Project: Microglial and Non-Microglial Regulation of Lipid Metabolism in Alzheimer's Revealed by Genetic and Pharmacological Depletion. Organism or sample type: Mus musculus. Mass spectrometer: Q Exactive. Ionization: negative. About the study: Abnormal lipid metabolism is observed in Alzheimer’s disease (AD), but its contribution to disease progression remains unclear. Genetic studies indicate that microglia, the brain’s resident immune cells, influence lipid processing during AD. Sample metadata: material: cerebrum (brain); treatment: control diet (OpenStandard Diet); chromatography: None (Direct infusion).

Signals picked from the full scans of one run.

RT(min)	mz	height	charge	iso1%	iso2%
2.46	770.503	7.8e3	-	-	-
2.46	803.560	7.4e3	-	-	-
2.48	924.919	1.1e4	-	-	-
2.48	721.519	9.9e3	-	-	-
2.48	796.510	9.8e3	-	-	-
2.48	610.732	8.6e3	-	-	-
2.50	857.928	9.9e3	-	-	-
2.51	740.382	1.8e4	-	-	-
2.51	739.507	1.4e4	-	-	-
2.51	908.940	1.2e4	-	-	-
2.51	772.984	1.1e4	-	-	-
2.51	615.336	1.1e4	-	-	-
2.51	924.931	9.1e3	-	-	-
2.51	712.438	7.4e3	-	-	-
2.52	748.524	3.0e4	-	-	-
2.52	774.526	1.0e4	-	-	-
2.52	859.872	9.1e3	-	-	-
2.52	728.902	8.5e3	-	-	-
2.52	560.805	6.9e3	-	-	-
2.56	977.930	1.1e4	-	-	-
2.56	768.543	9.5e3	-	-	-
2.56	888.479	9.2e3	-	-	-
2.56	790.550	1.3e4	-	-	-
2.58	600.703	1.5e4	-	-	-
2.58	633.323	1.4e4	-	-	-
2.58	688.390	1.2e4	-	-	-
2.58	820.560	1.1e4	-	-	-
2.58	792.951	8.2e3	-	-	-
2.59	720.400	1.5e4	-	-	-
2.59	736.438	1.5e4	-	-	-
2.59	940.925	1.4e4	-	-	-
2.59	552.191	1.3e4	-	-	-
2.59	842.587	1.0e4	-	-	-
2.59	578.649	1.0e4	-	-	-
2.60	708.934	5.4e4	-	-	-
2.60	832.546	5.2e4	1	60	-
2.60	775.545	4.9e4	1	59	-
2.60	816.572	4.5e4	-	-	-
2.60	904.615	4.2e4	3	137	-
2.60	681.441	4.2e4	-	-	-
2.60	623.295	4.1e4	1	41	25
2.60	788.972	4.1e4	-	-	-
2.60	726.541	4.0e4	-	-	-
2.60	772.525	4.0e4	1	77	27
2.60	857.465	3.8e4	1	69	-
2.60	742.536	3.5e4	-	-	-
2.60	808.510	2.9e4	-	-	-
2.60	791.926	2.9e4	-	-	-
2.60	910.550	2.8e4	-	-	-
2.60	805.576	2.8e4	-	-	-
2.60	808.547	2.7e4	1	81	-
2.60	862.605	2.6e4	-	-	-
2.60	643.552	2.5e4	-	-	-
2.60	894.941	2.5e4	-	-	-
2.60	728.557	2.4e4	-	-	-
2.60	974.913	2.3e4	-	-	-
2.60	608.950	2.2e4	3	105	-
2.60	794.566	2.1e4	-	-	-
2.60	771.391	2.1e4	-	-	-
2.60	942.419	2.1e4	-	-	-
2.60	774.935	2.0e4	-	-	-
2.60	724.483	2.0e4	2	115	-
2.60	569.403	2.0e4	-	-	-
2.60	902.949	1.9e4	-	-	-
2.60	844.559	1.9e4	-	-	-
2.60	783.929	1.9e4	-	-	-
2.60	664.345	1.8e4	-	-	-
2.60	892.530	1.8e4	-	-	-
2.60	765.564	1.7e4	-	-	-
2.60	826.513	1.7e4	-	-	-
2.60	747.476	1.6e4	-	-	-
2.60	772.483	1.6e4	-	-	-
2.60	649.277	1.6e4	-	-	-
2.60	861.546	1.5e4	-	-	-
2.60	721.500	1.5e4	-	-	-
2.60	745.554	1.3e4	-	-	-
2.60	733.289	1.0e4	-	-	-
2.61	959.420	5.6e4	-	-	-
2.61	990.921	5.5e4	-	-	-
2.61	624.951	5.5e4	-	-	-
2.61	865.499	5.4e4	-	-	-
2.61	826.431	5.4e4	2	110	-
2.61	878.494	5.4e4	1	42	-
2.61	910.935	5.3e4	-	-	-
2.61	701.510	5.3e4	1	34	-
2.61	658.379	5.3e4	-	-	-
2.61	841.924	5.2e4	-	-	-
2.61	739.378	5.1e4	-	-	-
2.61	626.444	5.1e4	-	-	-
2.61	890.929	5.0e4	-	-	-
2.61	658.938	5.0e4	-	-	-
2.61	650.940	4.8e4	-	-	-
2.61	843.431	4.8e4	-	-	-
2.61	600.510	4.8e4	-	-	-
2.61	600.944	4.7e4	-	-	-
2.61	809.429	4.7e4	1	74	-
2.61	750.933	4.7e4	-	-	-
2.61	601.950	4.7e4	-	-	-
2.61	878.600	4.7e4	1	57	-
2.61	600.254	4.6e4	1	43	-
2.61	593.234	4.6e4	-	-	-
2.61	909.422	4.5e4	2	81	-
2.61	800.930	4.5e4	-	-	-
2.61	634.945	4.5e4	-	-	-
2.61	817.932	4.5e4	-	-	-
2.61	770.949	4.4e4	-	-	-
2.61	741.940	4.4e4	-	-	-
2.61	804.515	4.4e4	1	39	-
2.61	806.494	4.4e4	1	57	-
2.61	804.951	4.3e4	-	-	-
2.61	956.920	4.2e4	1	44	-
2.61	976.420	4.2e4	2	168	-
2.61	938.829	4.2e4	-	-	-
2.61	679.358	4.2e4	-	-	-
2.61	577.453	4.1e4	-	-	-
2.61	996.971	4.1e4	-	-	-
2.61	734.938	4.0e4	-	-	-
2.61	836.941	4.0e4	-	-	-
2.61	680.954	4.0e4	-	-	-
2.61	749.490	3.9e4	2	72	-
2.61	962.970	3.9e4	-	-	-
2.61	975.779	3.9e4	1	87	-
2.61	722.450	3.8e4	-	-	-
2.61	558.953	3.8e4	-	-	-
2.61	905.619	3.8e4	1	86	-
2.61	863.562	3.7e4	1	55	-
2.61	629.372	3.7e4	-	-	-
2.61	756.934	3.7e4	-	-	-
2.61	760.439	3.7e4	-	-	-
2.61	822.575	3.7e4	-	-	-
2.61	900.921	3.7e4	-	-	-
2.61	724.943	3.7e4	-	-	-
2.61	883.923	3.6e4	-	-	-
2.61	767.935	3.6e4	-	-	-
2.61	684.942	3.5e4	-	-	-
2.61	627.450	3.5e4	-	-	-
2.61	840.527	3.5e4	-	-	-
2.61	816.529	3.5e4	-	-	-
2.61	768.954	3.5e4	-	-	-
2.61	850.926	3.4e4	-	-	-
2.61	748.483	3.4e4	2	65	-
2.61	720.515	3.4e4	3	108	-
2.61	576.446	3.3e4	-	-	-
2.61	794.947	3.3e4	2	77	-
2.61	585.451	3.3e4	-	-	-
2.61	640.945	3.3e4	-	-	-
2.61	984.936	3.3e4	-	-	-
2.61	821.514	3.3e4	3	102	-
2.61	983.916	3.3e4	-	-	-
2.61	780.948	3.2e4	-	-	-
2.61	893.426	3.2e4	-	-	-
2.61	933.919	3.1e4	-	-	-
2.61	770.525	3.1e4	-	-	-
2.61	735.476	3.1e4	2	70	-
2.61	760.483	3.0e4	2	79	-
2.61	551.953	3.0e4	-	-	-
2.61	694.954	3.0e4	-	-	-
2.61	733.932	2.9e4	-	-	-
2.61	844.640	2.9e4	-	-	-
2.61	634.335	2.9e4	-	-	-
2.61	585.361	2.9e4	-	-	-
2.61	641.946	2.9e4	-	-	-
2.61	840.932	2.9e4	-	-	-
2.61	769.499	2.9e4	1	51	-
2.61	844.943	2.8e4	-	-	-
2.61	806.544	2.8e4	-	-	-
2.61	833.927	2.8e4	-	-	-
2.61	561.216	2.8e4	-	-	-
2.61	655.440	2.8e4	-	-	-
2.61	744.950	2.8e4	-	-	-
2.61	824.936	2.8e4	-	-	-
2.61	936.838	2.7e4	-	-	-
2.61	896.978	2.7e4	-	-	-
2.61	740.939	2.7e4	-	-	-
2.61	792.542	2.7e4	-	-	-
2.61	797.529	2.6e4	1	74	-
2.61	585.325	2.6e4	-	-	-
2.61	613.393	2.6e4	-	-	-
2.61	668.961	2.6e4	-	-	-
2.61	992.415	2.5e4	-	-	-
2.61	658.947	2.5e4	-	-	-
2.61	574.955	2.5e4	-	-	-
2.61	887.475	2.5e4	-	-	-
2.61	802.955	2.5e4	-	-	-
2.61	943.425	2.5e4	-	-	-
2.61	950.920	2.5e4	-	-	-
2.61	632.327	2.5e4	-	-	-
2.61	906.923	2.5e4	-	-	-
2.61	759.432	2.5e4	-	-	-
2.61	784.547	2.5e4	1	53	-
2.61	917.924	2.4e4	-	-	-
2.61	723.494	2.4e4	-	-	-
2.61	586.494	2.4e4	-	-	-
2.61	691.525	2.4e4	-	-	-
2.61	722.511	2.4e4	-	-	-
2.61	552.271	2.3e4	-	-	-
2.61	575.442	2.3e4	-	-	-
2.61	571.346	2.3e4	-	-	-
2.61	758.531	2.2e4	-	-	-
2.61	593.284	2.2e4	-	-	-
